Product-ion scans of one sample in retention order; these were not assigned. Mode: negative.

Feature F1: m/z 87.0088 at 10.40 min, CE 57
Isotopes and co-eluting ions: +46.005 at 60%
61.5512 <58> | 87.0087 <100>

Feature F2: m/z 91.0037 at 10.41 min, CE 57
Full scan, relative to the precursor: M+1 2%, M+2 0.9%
61.5368 <100> | 67.0180 <84> | 73.7065 <94> | 85.2430 <97>

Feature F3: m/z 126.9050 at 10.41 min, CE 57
126.8761 <2> | 126.9050 <100> | 126.9281 <2>

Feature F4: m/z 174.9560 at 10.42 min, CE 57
118.9661 <45> | 120.8806 <5> | 146.9611 <100> | 174.9569 <10>

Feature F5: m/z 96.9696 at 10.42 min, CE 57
78.9590 <100> | 96.9697 <12>

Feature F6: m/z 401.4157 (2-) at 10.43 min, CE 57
78.9590 <92> | 80.9778 <8> | 103.4959 <9> | 107.0357 <13> | 114.4276 <8> | 121.9783 <8> | 134.0474 <100> | 179.4124 <9> | 219.4711 <11> | 231.3060 <8>
306.4099 <12> | 382.7522 <16> | 392.7007 <8> | 399.4258 <9>

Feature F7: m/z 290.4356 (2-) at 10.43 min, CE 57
53.9052 <12> | 78.9590 <100> | 85.0209 <10> | 91.8163 <12> | 93.4955 <11> | 117.7874 <11> | 118.4400 <14> | 179.4140 <13> | 239.9882 <12>

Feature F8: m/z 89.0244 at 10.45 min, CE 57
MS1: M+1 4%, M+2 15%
52.4443 <6> | 89.0244 <100>

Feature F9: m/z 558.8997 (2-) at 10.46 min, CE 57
78.9590 <88> | 93.1330 <2> | 101.3743 <2> | 134.0468 <5> | 154.7023 <2> | 247.8579 <7> | 292.8102 <10> | 309.8131 <21> | 310.8216 <44> | 324.8008 <100>
324.8450 <4> | 342.8093 <3> | 509.9135 <4> | 558.9001 <99> | 946.1282 <3>

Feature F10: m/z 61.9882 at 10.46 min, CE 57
61.9882 <100>

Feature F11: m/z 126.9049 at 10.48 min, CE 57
126.8754 <1> | 126.9049 <100> | 126.9283 <2>

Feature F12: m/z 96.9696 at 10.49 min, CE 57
78.9590 <100> | 96.9696 <12>

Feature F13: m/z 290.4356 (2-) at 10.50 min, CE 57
52.1272 <7> | 52.6428 <10> | 64.8348 <7> | 78.9590 <100> | 94.5560 <6> | 111.0198 <10> | 156.1422 <7> | 209.7699 <8> | 217.9413 <13> | 324.7991 <17>

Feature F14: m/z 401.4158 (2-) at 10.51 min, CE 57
56.8547 <5> | 57.2539 <5> | 68.2780 <5> | 73.7014 <7> | 78.9589 <55> | 107.0362 <9> | 121.9398 <6> | 134.0471 <100> | 306.4099 <11> | 322.4042 <8>
382.7520 <16> | 478.7703 <11> | 496.7780 <7>

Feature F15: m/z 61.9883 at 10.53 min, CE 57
61.9882 <100>

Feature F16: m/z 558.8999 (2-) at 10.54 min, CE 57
78.9590 <66> | 96.9690 <3> | 133.2369 <2> | 134.0474 <3> | 158.9248 <2> | 177.6629 <2> | 215.4736 <2> | 247.8581 <6> | 292.8128 <7> | 309.8138 <21>
310.8214 <38> | 324.8009 <86> | 324.8450 <3> | 426.8586 <2> | 509.9102 <3> | 558.9000 <100> | 843.9626 <2>

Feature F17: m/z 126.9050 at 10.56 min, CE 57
67.9849 <1> | 88.9516 <1> | 126.9049 <100>

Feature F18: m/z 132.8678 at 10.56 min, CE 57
103.0512 <5> | 109.0402 <6> | 115.0033 <11> | 132.8677 <100>

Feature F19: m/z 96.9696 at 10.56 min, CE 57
78.9590 <100> | 96.9696 <12>

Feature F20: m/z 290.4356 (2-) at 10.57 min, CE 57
56.6281 <6> | 64.4839 <6> | 64.7412 <6> | 75.8078 <7> | 78.9591 <100> | 97.0147 <6> | 98.7901 <6> | 119.2103 <7> | 174.0739 <7> | 219.4567 <10>
255.6461 <6> | 262.1492 <6> | 324.8012 <11> | 455.9059 <9> | 501.9132 <8>

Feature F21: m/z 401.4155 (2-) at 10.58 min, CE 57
69.9899 <5> | 74.0042 <5> | 78.9590 <43> | 110.1373 <5> | 134.0472 <100> | 217.9160 <7> | 217.9378 <6> | 241.3723 <5> | 243.0482 <5> | 246.1348 <6>
306.4099 <12> | 315.4145 <5> | 331.4100 <6> | 331.7716 <5> | 382.7516 <16> | 478.7711 <12> | 496.7808 <5> | 789.9839 <5>

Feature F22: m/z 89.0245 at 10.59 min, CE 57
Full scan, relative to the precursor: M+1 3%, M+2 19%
82.2681 <6> | 89.0244 <100>

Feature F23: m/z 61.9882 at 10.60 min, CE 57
61.9882 <100>

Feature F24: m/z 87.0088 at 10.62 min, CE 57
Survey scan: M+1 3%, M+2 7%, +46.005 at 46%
50.7903 <66> | 87.0085 <100>

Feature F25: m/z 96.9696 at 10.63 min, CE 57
78.9591 <100> | 96.9696 <12>

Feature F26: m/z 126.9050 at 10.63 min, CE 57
126.9050 <100> | 126.9292 <1>

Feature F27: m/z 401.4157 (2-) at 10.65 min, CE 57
60.8550 <4> | 63.0819 <5> | 70.6058 <4> | 78.9589 <53> | 81.6169 <4> | 103.6491 <5> | 107.0364 <14> | 134.0471 <100> | 200.9238 <5> | 295.6082 <5>
306.4089 <13> | 315.4167 <7> | 331.4141 <5> | 378.5723 <5> | 382.7516 <14> | 478.7760 <10> | 496.7840 <5> | 581.7130 <6>

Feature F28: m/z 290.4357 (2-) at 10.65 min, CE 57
50.2596 <8> | 78.9590 <100> | 85.7055 <8> | 103.9191 <8> | 111.0195 <11> | 121.2559 <9> | 140.9665 <9> | 162.4935 <9> | 222.2599 <10> | 271.4127 <9>
324.7988 <28> | 535.8745 <17>

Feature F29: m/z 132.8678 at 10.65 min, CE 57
91.0706 <6> | 94.9379 <5> | 96.8898 <5> | 115.0039 <7> | 132.8679 <100>

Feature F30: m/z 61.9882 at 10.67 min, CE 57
61.9882 <100>

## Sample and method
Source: Homo sapiens; Rickettsia parkeri
Instrument: Thermo Q Exactive HF hybrid Orbitrap
Preparation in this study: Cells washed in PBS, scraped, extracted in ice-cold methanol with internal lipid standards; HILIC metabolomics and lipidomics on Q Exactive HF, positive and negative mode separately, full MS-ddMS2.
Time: 4 days
Strain: A549
Material: A549 cells
Treatment: Rickettsia parkeri infection
Sample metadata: genotype: Rickettsia parkeri & human
Title: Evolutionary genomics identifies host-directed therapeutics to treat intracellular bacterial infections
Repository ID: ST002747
